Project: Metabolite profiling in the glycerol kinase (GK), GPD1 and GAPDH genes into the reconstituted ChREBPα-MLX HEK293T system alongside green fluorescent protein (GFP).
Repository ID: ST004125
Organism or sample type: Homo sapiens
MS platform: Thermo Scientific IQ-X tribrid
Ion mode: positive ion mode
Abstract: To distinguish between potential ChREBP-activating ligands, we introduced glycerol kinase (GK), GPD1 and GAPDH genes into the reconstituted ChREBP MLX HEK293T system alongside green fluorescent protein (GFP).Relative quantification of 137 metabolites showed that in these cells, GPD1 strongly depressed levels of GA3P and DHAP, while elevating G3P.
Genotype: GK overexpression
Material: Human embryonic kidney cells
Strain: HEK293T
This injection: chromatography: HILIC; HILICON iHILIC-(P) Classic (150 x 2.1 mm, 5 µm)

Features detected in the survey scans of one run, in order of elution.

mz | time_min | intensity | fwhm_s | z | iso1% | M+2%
116.034 | 3.61 | 6.2e4 | 60 | - | - | -
98.024 | 3.61 | 5.1e4 | 25 | - | - | -
362.048 | 3.61 | 3.7e4 | 61 | - | - | -
220.128 | 3.63 | 5.1e5 | 20 | - | - | -
312.131 | 3.63 | 3.4e5 | 15 | 1 | 12 | -
436.229 | 3.63 | 1.5e5 | 29 | - | - | -
295.048 | 3.63 | 1.5e5 | 6 | - | - | -
237.124 | 3.63 | 1.4e5 | 56 | - | - | -
427.036 | 3.63 | 1.2e5 | 9 | - | - | -
223.027 | 3.63 | 1.0e5 | 6 | - | - | -
246.115 | 3.63 | 1.0e5 | 51 | - | - | -
264.144 | 3.63 | 8.3e4 | 23 | - | - | -
352.106 | 3.63 | 6.9e4 | 20 | - | - | -
151.006 | 3.63 | 6.8e4 | 7 | - | - | -
180.088 | 3.63 | 6.5e4 | 15 | - | - | -
257.150 | 3.63 | 6.4e4 | 112 | - | - | -
192.087 | 3.63 | 5.1e4 | 25 | - | - | -
159.077 | 3.63 | 4.9e4 | 48 | - | - | -
361.214 | 3.63 | 4.8e4 | 10 | - | - | -
191.092 | 3.63 | 4.4e4 | 23 | - | - | -
126.091 | 3.63 | 3.9e4 | 10 | - | - | -
225.196 | 3.63 | 3.6e4 | 18 | - | - | -
194.154 | 3.66 | 1.2e5 | 101 | - | - | -
313.176 | 3.66 | 4.6e4 | 64 | - | - | -
228.196 | 3.66 | 4.3e4 | 26 | - | - | -
123.964 | 3.66 | 4.0e4 | 68 | - | - | -
204.143 | 3.66 | 4.0e4 | 38 | - | - | -
220.105 | 3.68 | 4.4e5 | 63 | - | - | -
232.135 | 3.68 | 2.2e5 | 10 | 1 | 12 | -
238.108 | 3.68 | 7.6e4 | 15 | - | - | -
136.122 | 3.68 | 4.8e4 | 12 | - | - | -
231.139 | 3.68 | 4.7e4 | 10 | - | - | -
116.107 | 3.68 | 4.4e4 | 15 | - | - | -
377.146 | 3.70 | 3.2e5 | 15 | 1 | 15 | -
102.128 | 3.70 | 2.3e5 | 13 | 1 | 9 | -
112.051 | 3.70 | 1.4e5 | 4 | - | - | -
144.066 | 3.70 | 1.4e5 | 32 | - | - | -
310.202 | 3.70 | 7.7e4 | 67 | - | - | -
245.150 | 3.70 | 6.2e4 | 26 | - | - | -
171.070 | 3.70 | 4.5e4 | 9 | - | - | -
135.115 | 3.70 | 4.3e4 | 12 | - | - | -
203.139 | 3.73 | 3.5e5 | 59 | - | - | -
162.076 | 3.73 | 2.9e5 | 26 | 1 | 9 | -
209.129 | 3.73 | 1.6e5 | 13 | - | - | -
266.139 | 3.73 | 7.7e4 | 19 | - | - | -
383.218 | 3.73 | 5.0e4 | 32 | - | - | -
157.134 | 3.73 | 4.1e4 | 62 | - | - | -
421.174 | 3.73 | 4.1e4 | 23 | - | - | -
83.060 | 3.78 | 3.7e5 | 12 | - | - | -
104.107 | 3.78 | 3.0e5 | 16 | - | - | -
99.055 | 3.78 | 2.2e5 | 52 | - | - | -
257.113 | 3.78 | 2.2e5 | 13 | 1 | 13 | -
158.081 | 3.78 | 2.1e5 | 23 | - | - | -
155.082 | 3.78 | 1.4e5 | 26 | - | - | -
142.069 | 3.78 | 6.6e4 | 9 | - | - | -
424.364 | 3.78 | 3.7e4 | 31 | - | - | -
125.071 | 3.80 | 2.4e5 | 13 | - | - | -
146.980 | 3.80 | 1.9e5 | 65 | - | - | -
172.073 | 3.80 | 4.9e4 | 20 | - | - | -
143.118 | 3.80 | 4.1e4 | 45 | - | - | -
219.080 | 3.83 | 1.8e5 | 13 | - | - | -
236.128 | 3.83 | 1.4e5 | 17 | - | - | -
121.966 | 3.83 | 8.2e4 | 76 | - | - | -
252.025 | 3.83 | 6.4e4 | 12 | - | - | -
100.039 | 3.83 | 5.3e4 | 7 | - | - | -
117.066 | 3.83 | 4.8e4 | 107 | - | - | -
280.097 | 3.83 | 3.6e4 | 64 | - | - | -
339.101 | 3.83 | 3.6e4 | 23 | - | - | -
171.080 | 3.85 | 1.4e5 | 23 | - | - | -
90.091 | 3.85 | 1.3e5 | 68 | - | - | -
515.210 | 3.85 | 1.0e5 | 6 | - | - | -
290.117 | 3.85 | 5.8e4 | 19 | - | - | -
210.133 | 3.85 | 5.5e4 | 12 | - | - | -
158.118 | 3.87 | 6.3e5 | 12 | 1 | 9 | -
173.081 | 3.87 | 4.5e5 | 13 | 1 | 7 | -
144.982 | 3.87 | 4.5e5 | 67 | - | - | -
224.074 | 3.87 | 3.2e5 | 12 | - | - | -
187.058 | 3.87 | 2.9e5 | 10 | - | - | -
203.032 | 3.87 | 2.5e5 | 9 | - | - | -
85.029 | 3.87 | 1.9e5 | 13 | - | - | -
137.059 | 3.87 | 1.4e5 | 9 | - | - | -
182.190 | 3.87 | 1.3e5 | 12 | - | - | -
306.077 | 3.87 | 9.4e4 | 13 | - | - | -
727.387 | 3.87 | 6.9e4 | 10 | - | - | -
341.182 | 3.87 | 6.0e4 | 15 | - | - | -
394.353 | 3.87 | 5.7e4 | 29 | - | - | -
76.039 | 3.87 | 5.6e4 | 29 | - | - | -
195.062 | 3.87 | 4.8e4 | 6 | - | - | -
452.395 | 3.87 | 4.5e4 | 23 | - | - | -
71.049 | 3.87 | 4.5e4 | 12 | - | - | -
155.154 | 3.87 | 3.6e4 | 58 | - | - | -
289.122 | 3.90 | 4.5e5 | 9 | 1 | 14 | -
174.076 | 3.90 | 4.5e5 | 7 | - | - | -
128.071 | 3.90 | 3.0e5 | 64 | - | - | -
323.107 | 3.90 | 2.7e5 | 6 | - | - | -
176.092 | 3.90 | 2.5e5 | 22 | - | - | -
147.065 | 3.90 | 2.4e5 | 15 | - | - | -
306.149 | 3.90 | 2.0e5 | 7 | - | - | -
119.070 | 3.90 | 1.9e5 | 15 | - | - | -
103.039 | 3.90 | 1.8e5 | 15 | - | - | -
205.119 | 3.90 | 1.4e5 | 7 | - | - | -
204.123 | 3.90 | 1.4e5 | 15 | - | - | -
343.198 | 3.90 | 1.4e5 | 28 | - | - | -
87.044 | 3.90 | 1.2e5 | 19 | - | - | -
328.151 | 3.90 | 1.2e5 | 12 | - | - | -
196.058 | 3.90 | 9.7e4 | 4 | - | - | -
384.117 | 3.90 | 9.1e4 | 7 | - | - | -
284.161 | 3.90 | 6.2e4 | 10 | - | - | -
306.112 | 3.90 | 5.6e4 | 6 | - | - | -
368.143 | 3.90 | 5.5e4 | 13 | - | - | -
222.079 | 3.90 | 4.7e4 | 7 | - | - | -
360.214 | 3.90 | 4.3e4 | 7 | - | - | -
160.043 | 3.92 | 6.2e5 | 6 | - | - | -
307.133 | 3.92 | 5.7e5 | 6 | - | - | -
142.063 | 3.92 | 5.2e5 | 7 | - | - | -
232.144 | 3.92 | 5.1e5 | 16 | - | - | -
454.186 | 3.92 | 5.0e5 | 6 | - | - | -
631.804 | 3.92 | 4.9e5 | 6 | - | - | -
148.061 | 3.92 | 4.1e5 | 7 | - | - | -
196.097 | 3.92 | 3.8e5 | 6 | - | - | -
180.077 | 3.92 | 3.6e5 | 6 | - | - | -
301.176 | 3.92 | 3.5e5 | 6 | - | - | -
246.145 | 3.92 | 3.4e5 | 6 | - | - | -
346.162 | 3.92 | 2.6e5 | 7 | - | - | -
272.161 | 3.92 | 2.3e5 | 6 | - | - | -
199.085 | 3.92 | 2.2e5 | 4 | - | - | -
329.183 | 3.92 | 2.1e5 | 10 | - | - | -
310.129 | 3.92 | 2.1e5 | 9 | - | - | -
102.055 | 3.92 | 1.8e5 | 6 | - | - | -
208.064 | 3.92 | 1.5e5 | 6 | - | - | -
373.209 | 3.92 | 1.2e5 | 6 | - | - | -
303.167 | 3.92 | 1.2e5 | 4 | - | - | -
277.101 | 3.92 | 1.0e5 | 4 | - | - | -
232.184 | 3.92 | 1.0e5 | 13 | - | - | -
243.116 | 3.92 | 1.0e5 | 7 | - | - | -
232.129 | 3.92 | 9.7e4 | 12 | - | - | -
652.734 | 3.92 | 9.5e4 | 7 | - | - | -
253.118 | 3.92 | 9.2e4 | 7 | - | - | -
185.092 | 3.92 | 8.6e4 | 7 | - | - | -
204.087 | 3.92 | 7.9e4 | 12 | - | - | -
188.092 | 3.92 | 7.2e4 | 10 | - | - | -
233.089 | 3.92 | 6.2e4 | 13 | - | - | -
443.215 | 3.92 | 6.1e4 | 4 | - | - | -
273.091 | 3.92 | 5.8e4 | 6 | - | - | -
526.432 | 3.92 | 5.7e4 | 38 | - | - | -
231.225 | 3.92 | 5.6e4 | 13 | - | - | -
359.193 | 3.92 | 5.5e4 | 4 | - | - | -
282.134 | 3.92 | 5.2e4 | 4 | - | - | -
335.161 | 3.92 | 5.2e4 | 9 | - | - | -
164.038 | 3.95 | 4.9e5 | 6 | - | - | -
727.837 | 3.95 | 4.4e5 | 6 | - | - | -
371.168 | 3.95 | 4.3e5 | 10 | - | - | -
219.098 | 3.95 | 1.2e5 | 7 | - | - | -
175.108 | 3.95 | 9.8e4 | 6 | - | - | -
130.050 | 3.95 | 9.0e4 | 7 | - | - | -
199.144 | 3.95 | 8.4e4 | 13 | - | - | -
257.054 | 3.95 | 7.9e4 | 7 | - | - | -
601.335 | 3.95 | 7.7e4 | 10 | 1 | 23 | -
713.373 | 3.95 | 7.3e4 | 10 | 1 | 56 | -
275.161 | 3.95 | 7.2e4 | 4 | - | - | -
100.022 | 3.95 | 5.9e4 | 7 | - | - | -
97.076 | 3.95 | 5.3e4 | 33 | - | - | -
347.139 | 3.95 | 4.1e4 | 6 | - | - | -
314.171 | 3.95 | 3.9e4 | 29 | - | - | -
114.068 | 3.97 | 5.8e5 | 12 | 1 | 7 | 5
114.070 | 3.97 | 3.9e5 | 12 | 1 | 10 | 8
422.214 | 3.97 | 1.4e5 | 11 | 1 | 23 | -
201.087 | 3.97 | 1.4e5 | 9 | - | - | -
114.074 | 3.97 | 8.8e4 | 9 | - | - | -
182.082 | 3.97 | 6.1e4 | 11 | - | - | -
106.050 | 3.97 | 5.5e4 | 5 | - | - | -
214.144 | 3.97 | 5.5e4 | 21 | - | - | -
231.098 | 3.97 | 4.7e4 | 11 | - | - | -
115.063 | 4.00 | 4.7e5 | 9 | 1 | 5 | -
152.022 | 4.00 | 1.8e5 | 8 | - | - | -
86.071 | 4.00 | 1.1e5 | 9 | - | - | -
269.125 | 4.00 | 1.1e5 | 8 | - | - | -
228.122 | 4.00 | 1.0e5 | 8 | - | - | -
366.096 | 4.00 | 9.2e4 | 9 | - | - | -
350.122 | 4.00 | 7.5e4 | 9 | - | - | -
72.081 | 4.00 | 6.4e4 | 9 | - | - | -
136.048 | 4.02 | 1.0e5 | 9 | - | - | -
114.075 | 4.02 | 4.7e4 | 8 | - | - | -
268.118 | 4.02 | 3.7e4 | 9 | - | - | -
162.022 | 4.05 | 5.8e5 | 8 | 1 | 5 | 4
115.087 | 4.05 | 9.8e4 | 15 | - | - | -
345.112 | 4.05 | 4.1e4 | 11 | - | - | -
85.076 | 4.07 | 3.6e5 | 8 | - | - | -
126.103 | 4.07 | 1.0e5 | 8 | - | - | -
325.155 | 4.07 | 9.7e4 | 12 | - | - | -
355.173 | 4.07 | 9.2e4 | 6 | - | - | -
279.132 | 4.07 | 8.3e4 | 9 | - | - | -
311.128 | 4.07 | 6.3e4 | 9 | - | - | -
87.092 | 4.07 | 6.0e4 | 9 | - | - | -
87.055 | 4.07 | 4.7e4 | 27 | - | - | -
316.137 | 4.07 | 3.9e4 | 8 | - | - | -
207.124 | 4.10 | 1.2e5 | 18 | - | - | -
242.114 | 4.10 | 1.0e5 | 14 | - | - | -
260.124 | 4.10 | 8.0e4 | 8 | - | - | -
206.103 | 4.10 | 4.5e4 | 8 | - | - | -
176.128 | 4.10 | 4.1e4 | 11 | - | - | -
158.081 | 4.13 | 5.3e5 | 8 | 1 | 8 | -
126.066 | 4.13 | 2.8e5 | 9 | - | - | -
119.082 | 4.13 | 2.3e5 | 11 | - | - | -
186.076 | 4.13 | 2.0e5 | 9 | 1 | 13 | -
274.165 | 4.13 | 1.6e5 | 14 | 1 | 15 | -
250.129 | 4.13 | 6.1e4 | 8 | - | - | -
111.092 | 4.13 | 5.9e4 | 9 | - | - | -
122.071 | 4.13 | 5.0e4 | 14 | - | - | -
128.082 | 4.13 | 3.8e4 | 26 | - | - | -
239.121 | 4.15 | 3.7e5 | 39 | 1 | 9 | -
239.092 | 4.15 | 3.5e5 | 12 | - | - | -
103.087 | 4.15 | 3.1e5 | 20 | - | - | -
342.170 | 4.15 | 2.2e5 | 9 | 1 | 17 | -
101.071 | 4.15 | 1.9e5 | 20 | - | - | -
455.218 | 4.15 | 1.6e5 | 15 | 1 | 15 | -
239.125 | 4.15 | 1.0e5 | 18 | - | - | -
112.087 | 4.15 | 9.3e4 | 20 | - | - | -
129.102 | 4.15 | 5.7e4 | 19 | - | - | -
210.076 | 4.15 | 3.7e4 | 12 | - | - | -
499.187 | 4.18 | 6.0e5 | 9 | 1 | 18 | 8
737.286 | 4.18 | 4.3e5 | 9 | 1 | 32 | 15
715.304 | 4.18 | 4.2e5 | 10 | 1 | 31 | 17
753.260 | 4.18 | 3.7e5 | 10 | 1 | 30 | 25
201.124 | 4.18 | 2.9e5 | 9 | 1 | 9 | -
975.385 | 4.18 | 2.0e5 | 7 | 1 | 47 | 28
239.088 | 4.18 | 1.8e5 | 10 | - | - | -
409.212 | 4.18 | 1.0e5 | 10 | - | - | -
991.358 | 4.18 | 8.8e4 | 7 | - | - | -
195.113 | 4.18 | 7.1e4 | 15 | - | - | -
566.239 | 4.18 | 5.9e4 | 10 | - | - | -
239.084 | 4.18 | 5.4e4 | 9 | - | - | -
475.190 | 4.18 | 5.2e4 | 12 | - | - | -
119.300 | 4.18 | 4.1e4 | 10 | - | - | -
491.192 | 4.18 | 3.7e4 | 7 | - | - | -
239.095 | 4.20 | 3.4e5 | 10 | - | - | -
192.069 | 4.20 | 2.6e5 | 7 | - | - | -
162.113 | 4.20 | 1.6e5 | 9 | - | - | -
953.402 | 4.20 | 1.2e5 | 9 | 1 | 51 | 23
131.118 | 4.20 | 1.2e5 | 21 | - | - | -
227.114 | 4.20 | 1.0e5 | 10 | - | - | -
404.172 | 4.20 | 1.0e5 | 10 | - | - | -
297.160 | 4.20 | 7.6e4 | 10 | - | - | -
239.129 | 4.20 | 7.5e4 | 12 | - | - | -
219.080 | 4.20 | 4.8e4 | 15 | - | - | -
234.134 | 4.20 | 4.5e4 | 9 | - | - | -
291.049 | 4.20 | 4.0e4 | 13 | - | - | -
450.195 | 4.22 | 2.6e5 | 13 | 1 | 18 | 10
226.180 | 4.22 | 1.2e5 | 21 | 1 | 15 | -
132.066 | 4.22 | 8.2e4 | 10 | - | - | -
175.108 | 4.22 | 6.4e4 | 12 | - | - | -
157.134 | 4.22 | 5.8e4 | 16 | - | - | -
327.167 | 4.22 | 5.5e4 | 16 | - | - | -
170.093 | 4.22 | 5.0e4 | 12 | - | - | -
167.070 | 4.22 | 4.6e4 | 9 | - | - | -
408.198 | 4.22 | 3.9e4 | 7 | - | - | -
245.150 | 4.22 | 3.8e4 | 16 | - | - | -
190.108 | 4.25 | 3.1e5 | 27 | 1 | 9 | 80
275.106 | 4.25 | 3.1e5 | 9 | 1 | 10 | -
266.056 | 4.25 | 2.9e5 | 10 | 1 | 7 | 10
250.082 | 4.25 | 2.2e5 | 10 | 1 | 6 | -
250.051 | 4.25 | 2.2e5 | 13 | - | - | -
86.060 | 4.25 | 1.9e5 | 21 | - | - | -
275.161 | 4.25 | 1.3e5 | 7 | - | - | -
152.032 | 4.25 | 1.1e5 | 6 | - | - | -
234.077 | 4.25 | 9.1e4 | 9 | - | - | -
341.183 | 4.25 | 8.8e4 | 56 | - | - | -
306.077 | 4.25 | 8.7e4 | 9 | - | - | -
260.186 | 4.25 | 8.3e4 | 19 | - | - | -
568.159 | 4.25 | 8.3e4 | 7 | - | - | -
309.145 | 4.25 | 5.2e4 | 15 | - | - | -
154.086 | 4.25 | 4.5e4 | 18 | - | - | -
288.156 | 4.25 | 3.8e4 | 7 | - | - | -
300.156 | 4.25 | 3.6e4 | 12 | - | - | -
276.145 | 4.27 | 6.1e5 | 12 | 1 | 12 | -
466.198 | 4.27 | 4.2e5 | 9 | 1 | 20 | -
293.117 | 4.27 | 1.7e5 | 7 | - | - | -
532.254 | 4.27 | 1.6e5 | 24 | 1 | 25 | -
221.092 | 4.27 | 1.5e5 | 9 | - | - | -
330.060 | 4.27 | 1.1e5 | 7 | - | - | -
332.146 | 4.27 | 8.4e4 | 31 | - | - | -
203.082 | 4.27 | 7.9e4 | 7 | - | - | -
292.140 | 4.27 | 7.7e4 | 10 | - | - | -
176.092 | 4.27 | 7.5e4 | 18 | - | - | -
229.096 | 4.27 | 7.3e4 | 6 | - | - | -
248.150 | 4.27 | 6.1e4 | 30 | - | - | -
314.172 | 4.27 | 3.7e4 | 16 | - | - | -
186.088 | 4.30 | 1.3e5 | 7 | - | - | -
128.118 | 4.30 | 5.9e4 | 13 | - | - | -
216.171 | 4.30 | 5.5e4 | 11 | - | - | -
226.108 | 4.30 | 5.1e4 | 9 | - | - | -
196.074 | 4.30 | 3.7e4 | 7 | - | - | -
187.108 | 4.32 | 6.3e5 | 15 | 1 | 8 | -
276.181 | 4.32 | 2.9e5 | 15 | 1 | 15 | -
152.057 | 4.32 | 1.7e5 | 12 | - | - | -
158.110 | 4.32 | 1.7e5 | 9 | - | - | -
158.124 | 4.32 | 1.7e5 | 9 | - | - | -
208.064 | 4.32 | 1.0e5 | 9 | - | - | -
158.108 | 4.32 | 8.0e4 | 10 | - | - | -
158.128 | 4.32 | 6.7e4 | 9 | - | - | -
309.091 | 4.32 | 6.0e4 | 10 | - | - | -
268.118 | 4.32 | 5.0e4 | 6 | - | - | -
191.103 | 4.32 | 4.7e4 | 9 | - | - | -
158.130 | 4.32 | 4.6e4 | 7 | - | - | -
246.134 | 4.32 | 3.9e4 | 56 | - | - | -
315.228 | 4.35 | 3.9e5 | 8 | 1 | 15 | -
274.093 | 4.35 | 1.8e5 | 9 | - | - | -
292.103 | 4.35 | 1.6e5 | 8 | - | - | -
226.083 | 4.35 | 1.3e5 | 9 | - | - | -
324.129 | 4.35 | 1.3e5 | 9 | - | - | -
159.115 | 4.35 | 1.1e5 | 10 | - | - | -
362.087 | 4.37 | 1.0e5 | 8 | - | - | -
202.108 | 4.37 | 8.9e4 | 9 | - | - | -
252.123 | 4.37 | 8.1e4 | 8 | - | - | -
184.061 | 4.40 | 6.0e5 | 9 | - | - | -
201.087 | 4.40 | 6.0e5 | 9 | - | - | -
147.077 | 4.40 | 1.2e5 | 12 | - | - | -
220.095 | 4.40 | 1.2e5 | 8 | - | - | -
178.108 | 4.40 | 5.0e4 | 6 | - | - | -
110.071 | 4.40 | 4.9e4 | 15 | - | - | -
479.179 | 4.42 | 2.6e5 | 9 | - | - | -
384.177 | 4.42 | 2.6e5 | 9 | - | - | -
375.250 | 4.42 | 2.4e5 | 7 | - | - | -
260.149 | 4.42 | 1.4e5 | 12 | - | - | -
174.076 | 4.42 | 1.2e5 | 18 | - | - | -
106.050 | 4.42 | 1.1e5 | 9 | - | - | -
253.130 | 4.42 | 7.8e4 | 15 | - | - | -
287.161 | 4.42 | 7.4e4 | 9 | - | - | -
102.055 | 4.42 | 7.4e4 | 18 | - | - | -
270.145 | 4.42 | 6.1e4 | 12 | - | - | -
84.081 | 4.42 | 5.9e4 | 6 | - | - | -
310.177 | 4.42 | 4.6e4 | 16 | - | - | -
146.118 | 4.45 | 4.4e5 | 12 | - | - | -
83.060 | 4.45 | 3.1e5 | 59 | - | - | -
237.091 | 4.45 | 1.9e5 | 24 | - | - | -
230.139 | 4.45 | 9.2e4 | 12 | - | - | -
219.137 | 4.47 | 4.1e5 | 12 | - | - | -
85.029 | 4.47 | 2.2e5 | 13 | - | - | -
92.037 | 4.47 | 1.7e5 | 96 | - | - | -
190.087 | 4.47 | 1.6e5 | 7 | - | - | -
218.991 | 4.47 | 8.4e4 | 12 | - | - | -
297.160 | 4.47 | 7.3e4 | 18 | - | - | -
548.297 | 4.47 | 7.2e4 | 10 | - | - | -
107.049 | 4.50 | 5.6e5 | 10 | - | - | -
159.065 | 4.50 | 4.3e5 | 12 | - | - | -
268.134 | 4.50 | 3.6e5 | 6 | - | - | -
100.112 | 4.50 | 1.8e5 | 18 | - | - | -
91.054 | 4.50 | 1.7e5 | 6 | - | - | -
392.080 | 4.50 | 1.6e5 | 4 | - | - | -
435.270 | 4.50 | 1.5e5 | 7 | - | - | -
165.524 | 4.50 | 1.4e5 | 10 | - | - | -
77.039 | 4.50 | 1.0e5 | 7 | - | - | -
311.127 | 4.50 | 7.9e4 | 12 | - | - | -
218.155 | 4.52 | 2.9e5 | 12 | - | - | -
212.074 | 4.52 | 1.7e5 | 9 | - | - | -
118.065 | 4.52 | 1.6e5 | 9 | - | - | -
148.076 | 4.52 | 1.4e5 | 10 | - | - | -
261.145 | 4.52 | 7.5e4 | 21 | - | - | -
298.115 | 4.55 | 3.0e5 | 9 | - | - | -
227.043 | 4.55 | 2.4e5 | 7 | - | - | -
166.652 | 4.55 | 1.5e5 | 10 | - | - | -
234.098 | 4.55 | 9.5e4 | 6 | - | - | -
217.292 | 4.55 | 8.0e4 | 12 | - | - | -
133.080 | 4.55 | 6.8e4 | 81 | - | - | -
123.055 | 4.57 | 6.4e5 | 13 | - | - | -
172.061 | 4.57 | 4.4e5 | 9 | - | - | -
171.076 | 4.57 | 1.3e5 | 7 | - | - | -
211.069 | 4.57 | 1.2e5 | 9 | - | - | -
379.165 | 4.57 | 1.2e5 | 10 | - | - | -
139.098 | 4.60 | 1.1e5 | 13 | - | - | -
142.086 | 4.60 | 4.1e4 | 21 | - | - | -
241.155 | 4.62 | 6.5e5 | 30 | - | - | -
146.081 | 4.62 | 4.3e4 | 21 | - | - | -
192.102 | 4.62 | 4.3e4 | 21 | - | - | -
88.076 | 4.64 | 2.5e5 | 11 | - | - | -
227.139 | 4.64 | 2.3e5 | 23 | - | - | -
306.149 | 4.64 | 1.5e5 | 15 | - | - | -
203.103 | 4.64 | 1.1e5 | 15 | - | - | -
461.255 | 4.64 | 1.1e5 | 11 | 1 | 23 | -
164.057 | 4.64 | 5.6e4 | 8 | - | - | -
240.091 | 4.64 | 4.0e4 | 11 | - | - | -
188.111 | 4.64 | 3.7e4 | 20 | - | - | -
713.372 | 4.67 | 6.7e4 | 18 | 1 | 41 | -
182.191 | 4.67 | 6.6e4 | 24 | - | - | -
260.186 | 4.67 | 5.6e4 | 27 | - | - | -
208.064 | 4.67 | 4.8e4 | 21 | - | - | -
252.123 | 4.67 | 4.7e4 | 9 | - | - | -
218.103 | 4.67 | 4.6e4 | 20 | - | - | -
327.167 | 4.67 | 4.1e4 | 20 | - | - | -
119.082 | 4.70 | 2.8e5 | 17 | - | - | -
312.112 | 4.70 | 2.4e5 | 11 | 1 | 12 | -
101.071 | 4.70 | 1.7e5 | 21 | - | - | -
214.091 | 4.70 | 1.7e5 | 26 | - | - | -
205.082 | 4.70 | 1.2e5 | 17 | - | - | -
112.087 | 4.70 | 8.4e4 | 21 | - | - | -
243.038 | 4.70 | 7.3e4 | 8 | - | - | -
226.181 | 4.70 | 7.2e4 | 27 | - | - | -
239.139 | 4.70 | 6.4e4 | 26 | - | - | -
228.113 | 4.70 | 6.1e4 | 14 | - | - | -
227.064 | 4.70 | 5.6e4 | 6 | - | - | -
